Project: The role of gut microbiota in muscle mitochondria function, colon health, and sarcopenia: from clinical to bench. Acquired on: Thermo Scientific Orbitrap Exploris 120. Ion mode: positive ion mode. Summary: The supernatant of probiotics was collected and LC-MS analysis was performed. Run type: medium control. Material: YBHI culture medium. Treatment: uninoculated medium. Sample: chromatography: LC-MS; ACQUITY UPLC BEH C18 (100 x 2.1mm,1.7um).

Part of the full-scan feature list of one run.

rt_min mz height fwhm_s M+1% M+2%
3.84 651.3 6.3e5 3 - -
3.84 499.2 6.2e5 7 - -
3.84 268.1 4.6e5 9 - -
3.84 241.1 4.0e5 5 - -
3.85 331.2 3.2e6 3 - -
3.85 406.1 3.2e6 3 17 -
3.85 303.2 3.2e6 3 - -
3.85 475.2 1.9e6 4 - -
3.85 198.1 1.8e6 3 - -
3.85 652.3 1.2e6 3 - -
3.85 310.2 1.2e6 4 - -
3.85 457.3 1.1e6 2 - -
3.85 592.3 9.8e5 2 47 -
3.85 283.1 8.3e5 3 - -
3.85 203.1 8.2e5 3 - -
3.85 387.2 6.8e5 3 - -
3.85 892.4 6.7e5 3 - -
3.85 481.2 5.4e5 5 - -
3.85 499.3 4.6e5 5 - -
3.85 674.4 4.3e5 4 - -
3.85 269.2 4.0e5 4 - -
3.85 275.2 3.8e5 6 - -
3.86 373.2 1.6e6 3 - -
3.86 154.1 1.5e6 3 - -
3.86 503.2 1.2e6 3 - -
3.86 818.4 1.1e6 4 30 21
3.86 698.8 1.1e6 3 - -
3.86 500.3 1.0e6 5 - -
3.86 405.2 1.0e6 5 - -
3.86 1054.5 9.3e5 4 38 -
3.86 1054.0 9.0e5 4 91 -
3.86 898.5 8.2e5 3 - -
3.86 597.3 7.9e5 4 - -
3.86 511.2 7.8e5 3 - -
3.86 482.3 7.4e5 6 - -
3.86 400.3 6.7e5 4 - -
3.86 506.2 6.3e5 4 - -
3.86 313.1 3.7e5 8 - -
3.86 699.3 3.7e5 6 - -
3.86 603.7 3.6e5 5 - -
3.86 425.3 3.6e5 13 - -
3.86 687.9 3.5e5 4 - -
3.86 683.4 3.1e5 5 - -
3.87 431.2 3.6e6 3 - -
3.87 590.3 2.8e6 3 29 -
3.87 590.8 2.3e6 3 - -
3.87 242.1 1.5e6 5 - -
3.87 402.2 1.4e6 3 - -
3.87 245.1 1.3e6 3 - -
3.87 597.8 7.1e5 4 - -
3.87 297.1 5.9e5 4 - -
3.87 510.2 5.2e5 3 - -
3.87 509.2 4.0e5 5 - -
3.87 1070.0 3.7e5 3 - -
3.87 789.4 3.3e5 5 69 -
3.87 240.1 2.9e5 3 - -
3.87 604.3 2.8e5 7 - -
3.87 114.1 2.3e5 4 - -
3.88 763.3 2.7e6 4 34 12
3.88 332.2 1.6e6 3 - -
3.88 767.4 1.1e6 4 - -
3.88 665.3 9.4e5 3 - -
3.88 371.2 8.1e5 7 - -
3.88 635.1 7.2e5 3 - -
3.88 677.8 7.1e5 4 - -
3.88 395.2 6.7e5 4 - -
3.88 265.1 4.5e5 3 - -
3.88 841.4 4.4e5 9 - -
3.88 627.3 4.1e5 3 - -
3.89 374.2 2.6e6 12 - -
3.89 205.1 1.6e6 3 - -
3.89 647.0 1.5e6 5 19 -
3.89 545.3 1.1e6 5 - -
3.89 647.3 1.1e6 10 - -
3.89 306.1 1.0e6 3 - -
3.89 558.2 9.6e5 2 - -
3.89 295.1 9.3e5 5 - -
3.89 770.4 8.9e5 5 43 -
3.89 309.1 8.9e5 4 - -
3.89 257.1 7.5e5 3 - -
3.89 971.5 7.0e5 5 - -
3.89 262.1 6.6e5 4 - -
3.89 794.3 6.3e5 3 - -
3.89 713.4 6.2e5 5 - -
3.89 588.3 6.1e5 6 - -
3.89 396.2 5.2e5 7 - -
3.89 729.0 5.1e5 4 - -
3.89 678.3 4.1e5 5 - -
3.89 728.7 4.0e5 5 - -
3.89 736.4 3.6e5 3 - -
3.89 686.3 3.5e5 7 - -
3.89 737.9 3.3e5 3 - -
3.89 261.7 2.8e5 4 - -
3.89 329.2 2.5e5 5 - -
3.90 343.1 3.5e6 4 - -
3.90 304.1 3.3e6 3 8 -
3.90 589.3 2.5e6 5 - -
3.90 422.2 2.3e6 13 - -
3.90 116.0 2.1e6 5 - -
3.90 533.3 1.6e6 3 - -
3.90 589.8 1.5e6 5 - -
3.90 582.8 1.5e6 5 - -
3.90 271.1 1.4e6 3 - -
3.90 622.2 1.3e6 3 34 -
3.90 646.7 1.3e6 5 21 -
3.90 74.0 9.9e5 3 - -
3.90 263.7 9.3e5 3 - -
3.90 613.2 8.0e5 3 - -
3.90 647.7 5.9e5 4 - -
3.90 182.1 5.1e5 6 - -
3.90 585.3 4.6e5 3 - -
3.90 507.3 4.2e5 4 - -
3.90 1100.0 3.8e5 6 - -
3.90 619.3 3.7e5 7 - -
3.90 709.1 2.9e5 9 - -
3.90 664.3 2.3e5 9 - -
3.90 183.1 2.3e5 5 - -
3.91 263.2 3.0e6 5 - -
3.91 341.2 2.7e6 4 - -
3.91 436.2 2.1e6 3 - -
3.91 409.2 2.0e6 8 - -
3.91 163.1 1.7e6 4 7 -
3.91 657.3 1.5e6 3 37 -
3.91 625.8 1.2e6 5 42 -
3.91 289.1 1.2e6 5 - -
3.91 185.1 8.9e5 4 - -
3.91 696.3 7.6e5 5 - -
3.91 311.1 7.6e5 5 - -
3.91 675.1 7.1e5 3 - -
3.91 1100.5 6.0e5 4 - -
3.91 1101.0 5.7e5 3 - -
3.91 1063.0 3.6e5 3 - -
3.91 722.8 3.5e5 5 - -
3.92 907.5 3.3e6 3 46 12
3.92 259.6 3.2e6 3 - -
3.92 450.3 2.2e6 3 - -
3.92 661.4 1.8e6 4 24 -
3.92 484.3 1.6e6 3 - -
3.92 272.2 1.6e6 5 18 -
3.92 648.3 1.6e6 5 - -
3.92 661.9 1.2e6 4 - -
3.92 410.2 9.6e5 3 - -
3.92 666.8 7.7e5 3 - -
3.92 514.3 7.0e5 3 - -
3.92 359.2 6.8e5 5 - -
3.92 721.3 6.4e5 3 - -
3.92 488.3 6.4e5 5 - -
3.92 301.2 4.0e5 10 - -
3.92 805.4 3.8e5 6 - -
3.92 734.3 3.7e5 7 - -
3.92 1062.5 3.0e5 4 - -
3.92 192.1 2.8e5 11 - -
3.92 641.4 2.3e5 3 - -
3.94 612.1 1.6e6 3 - -
3.94 742.4 1.5e6 4 46 21
3.94 729.3 1.2e6 3 46 -
3.94 559.3 9.6e5 4 - -
3.94 890.4 9.3e5 3 - -
3.94 493.2 9.0e5 4 - -
3.94 723.3 7.2e5 6 - -
3.94 722.3 6.3e5 7 - -
3.94 627.4 5.7e5 6 - -
3.94 443.2 4.8e5 5 - -
3.94 667.3 4.6e5 3 - -
3.94 796.4 2.9e5 3 - -
3.95 472.3 2.0e6 6 - -
3.95 346.2 1.9e6 3 - -
3.95 456.2 1.5e6 3 - -
3.95 618.2 1.3e6 3 - -
3.95 573.3 1.0e6 5 - -
3.95 1005.0 8.7e5 5 - -
3.95 758.4 8.7e5 3 - -
3.95 180.1 8.6e5 5 - -
3.95 882.4 7.4e5 5 - -
3.95 178.1 7.0e5 3 - -
3.95 1004.5 6.6e5 4 76 -
3.95 800.4 5.0e5 6 - -
3.95 755.9 4.5e5 3 - -
3.95 915.0 4.3e5 5 - -
3.95 506.2 3.4e5 5 - -
3.95 455.7 3.0e5 7 - -
3.95 681.3 2.7e5 7 - -
3.95 925.5 2.5e5 4 - -
3.95 427.2 2.4e5 9 - -
3.96 387.2 3.8e6 3 - -
3.96 580.3 3.3e6 3 - -
3.96 517.3 1.9e6 3 - -
3.96 476.2 1.4e6 3 - -
3.96 515.3 1.3e6 3 - -
3.96 519.3 1.2e6 9 34 -
3.96 671.4 1.1e6 5 60 -
3.96 762.4 8.3e5 3 - -
3.96 697.4 8.1e5 3 - -
3.96 802.4 7.6e5 3 39 -
3.96 656.3 6.8e5 4 - -
3.96 632.3 6.3e5 5 63 -
3.96 302.1 6.1e5 5 - -
3.96 768.4 5.2e5 7 - -
3.96 915.5 4.3e5 3 - -
3.96 832.4 4.2e5 4 - -
3.96 644.3 4.1e5 6 - -
3.96 496.2 4.0e5 9 - -
3.96 756.4 3.6e5 5 - -
3.96 804.4 3.4e5 9 - -
3.96 604.9 3.3e5 3 - -
3.96 735.3 3.1e5 7 - -
3.96 654.8 2.7e5 5 - -
3.96 184.1 2.5e5 5 - -
3.96 150.1 2.5e5 49 - -
3.97 440.2 1.9e6 3 - -
3.97 295.1 1.9e6 3 - -
3.97 274.1 1.8e6 6 - -
3.97 626.4 1.6e6 7 - -
3.97 241.1 1.2e6 5 - -
3.97 504.3 1.1e6 3 - -
3.97 704.3 1.0e6 3 51 -
3.97 316.2 9.2e5 6 - -
3.97 356.2 8.1e5 9 - -
3.97 722.8 7.1e5 5 43 -
3.97 169.1 6.5e5 4 - -
3.97 654.3 5.4e5 2 - -
3.97 977.5 5.2e5 3 - -
3.97 256.2 5.0e5 5 - -
3.97 714.3 4.5e5 5 - -
3.97 314.2 4.4e5 6 - -
3.97 386.2 3.8e5 3 - -
3.97 771.4 3.7e5 3 - -
3.97 695.8 3.6e5 7 - -
3.97 880.2 3.1e5 3 - -
3.97 884.4 2.7e5 6 - -
3.97 372.2 2.3e5 7 - -
3.98 187.1 2.1e6 3 - -
3.98 347.2 1.2e6 7 - -
3.98 635.3 1.1e6 5 31 -
3.98 556.2 5.9e5 3 - -
3.98 312.1 5.2e5 5 - -
3.98 586.3 5.0e5 16 - -
3.98 676.9 4.1e5 6 - -
3.98 508.2 4.0e5 3 - -
3.98 76.7 3.8e5 3 - -
3.98 1050.5 3.7e5 4 100 -
3.99 590.2 3.4e6 3 28 -
3.99 227.1 3.0e6 3 15 -
3.99 684.8 1.8e6 3 27 -
3.99 910.4 1.7e6 5 56 -
3.99 604.3 1.5e6 3 25 -
3.99 700.3 1.5e6 5 - -
3.99 685.3 1.3e6 3 - -
3.99 298.1 1.1e6 5 - -
3.99 660.3 1.0e6 5 - -
3.99 556.3 6.7e5 5 - -
3.99 829.4 5.8e5 3 - -
3.99 1051.0 5.6e5 5 36 -
3.99 689.3 5.0e5 4 - -
3.99 461.2 4.7e5 8 - -
3.99 851.4 3.5e5 3 - -
3.99 295.6 2.3e5 3 - -
4.00 596.4 2.5e6 5 27 -
4.00 422.2 2.2e6 4 - -
4.00 266.1 1.0e6 4 - -
4.00 551.3 1.0e6 5 - -
4.00 619.4 9.0e5 3 37 -
4.00 572.3 7.2e5 3 - -
4.00 483.2 6.9e5 3 - -
4.00 479.3 6.5e5 7 - -
4.00 649.3 6.3e5 3 - -
4.00 494.3 6.2e5 7 - -
4.00 392.1 5.1e5 5 - -
4.00 70.1 4.7e5 3 - -
4.00 622.3 4.6e5 3 - -
4.00 619.9 4.5e5 3 - -
4.00 407.2 4.2e5 7 - -
4.00 541.3 3.8e5 4 - -
4.00 586.4 3.2e5 3 - -
4.00 257.1 2.7e5 3 - -
4.00 215.1 2.6e5 4 - -
4.00 141.1 2.3e5 9 - -
4.01 205.1 3.8e6 4 7 -
4.01 199.1 2.9e6 6 - -
4.01 408.2 2.8e6 8 21 -
4.01 757.4 1.6e6 3 - -
4.01 512.2 1.2e6 3 - -
4.01 325.0 9.7e5 3 - -
4.01 676.3 7.8e5 5 - -
4.01 78.5 6.4e5 3 - -
4.01 458.3 6.1e5 3 - -
4.01 675.4 6.0e5 4 - -
4.01 838.9 5.5e5 3 - -
4.01 545.3 4.8e5 10 - -
4.01 790.4 4.5e5 5 - -
4.01 776.4 3.5e5 5 - -
4.01 740.3 3.2e5 5 - -
4.02 669.9 3.2e6 4 11 -
4.02 397.3 2.4e6 5 22 -
4.02 310.1 1.6e6 5 - -
4.02 878.4 1.4e6 3 49 -
4.02 448.3 1.1e6 3 - -
4.02 217.1 1.1e6 4 - -
4.02 791.4 6.9e5 4 53 -
4.02 838.4 4.0e5 5 - -
4.02 801.4 3.9e5 3 - -
4.02 195.1 2.6e5 40 - -
4.03 403.2 3.2e6 7 22 -
4.03 221.1 2.6e6 3 9 -
4.03 374.2 2.6e6 4 - -
4.03 289.2 1.4e6 5 - -
4.03 559.2 1.3e6 3 - -
4.03 400.3 7.0e5 5 - -
4.03 544.3 6.4e5 4 - -
4.03 726.3 5.9e5 3 - -
4.03 957.5 5.3e5 3 36 -
4.03 434.2 4.6e5 12 - -
4.03 325.7 2.8e5 7 - -
4.03 679.3 2.7e5 3 - -
4.05 275.1 3.3e6 5 - -
4.05 414.2 2.9e6 3 - -
4.05 587.3 2.8e6 4 - -
4.05 454.3 2.7e6 6 22 -
4.05 587.8 2.1e6 3 - -
4.05 345.2 1.7e6 3 - -
4.05 1151.6 1.1e6 3 65 22
4.05 558.3 1.0e6 3 - -
4.05 414.7 1.0e6 4 - -
4.05 358.2 8.8e5 3 - -
4.05 398.2 4.2e5 6 - -
4.05 827.4 3.8e5 3 - -
4.05 777.4 2.5e5 6 - -
4.05 623.3 2.4e5 9 - -
4.06 361.2 3.5e6 4 - -
4.06 359.2 3.1e6 3 - -
4.06 418.1 2.7e6 4 22 -
4.06 517.3 1.9e6 4 - -
4.06 582.8 1.8e6 4 - -
4.06 585.2 1.5e6 6 - -
4.06 211.1 9.1e5 4 - -
4.06 557.3 8.6e5 3 - -
4.06 176.1 8.5e5 3 - -
4.06 457.3 7.7e5 4 - -
4.06 440.1 7.7e5 4 19 -
4.06 227.7 7.3e5 7 - -
4.06 1027.5 6.9e5 5 34 -
4.06 470.2 6.5e5 4 - -
4.06 270.2 6.3e5 5 - -
4.06 699.3 3.8e5 7 - -
4.06 704.9 3.6e5 3 - -
4.06 934.5 3.4e5 3 - -
4.06 685.0 2.8e5 9 - -
4.06 1021.5 2.3e5 5 - -
4.07 459.2 2.3e6 3 48 -
4.07 943.5 2.1e6 3 43 15
4.07 213.1 1.2e6 5 - -
4.07 471.2 9.6e5 7 - -
4.07 474.3 7.8e5 10 - -
4.07 468.3 7.7e5 5 - -
4.07 1027.0 6.0e5 5 81 -
4.07 426.2 4.6e5 5 - -
4.07 326.2 3.1e5 3 - -
4.07 771.4 2.9e5 7 - -
4.07 300.2 2.3e5 9 - -
4.08 713.4 3.8e6 3 36 -
4.08 375.2 3.2e6 7 - -
4.08 227.1 2.9e6 3 - -
4.08 413.2 2.8e6 5 - -
4.08 463.2 2.8e6 3 - -
4.08 700.3 1.4e6 3 34 -
4.08 173.1 1.4e6 3 - -
4.08 447.2 1.3e6 7 - -
4.08 261.1 9.0e5 4 - -
4.08 688.4 8.4e5 9 - -
4.08 401.2 7.9e5 3 - -
4.08 588.3 7.6e5 6 - -
4.08 635.3 6.4e5 2 26 23
4.08 363.2 5.7e5 12 - -
4.08 273.1 5.2e5 3 - -
4.08 808.4 4.9e5 3 51 -
4.08 549.3 3.1e5 5 - -
4.08 694.9 3.0e5 3 - -
4.08 734.3 2.8e5 6 - -
4.09 315.2 2.6e6 3 - -
4.09 844.4 2.2e6 3 36 10
4.09 530.2 1.8e6 3 23 -
4.09 229.1 1.6e6 7 - -
4.09 433.2 1.1e6 8 - -
4.09 600.3 9.0e5 3 - -
4.09 682.9 7.9e5 4 29 -
4.09 412.2 7.5e5 6 - -
4.09 312.1 7.4e5 5 - -
4.09 72.6 6.8e5 2 - -
4.09 332.2 6.4e5 7 - -
4.09 794.4 5.7e5 3 - -
4.09 546.3 5.3e5 4 - -
4.09 394.1 5.2e5 3 - -
4.09 807.4 5.2e5 5 - -
4.09 399.1 5.0e5 8 - -
4.09 794.9 4.8e5 4 - -
4.09 463.6 4.2e5 4 - -
4.09 437.2 4.2e5 4 - -
4.09 348.2 3.9e5 8 - -
4.09 605.3 3.6e5 5 - -
4.09 751.9 3.6e5 7 - -
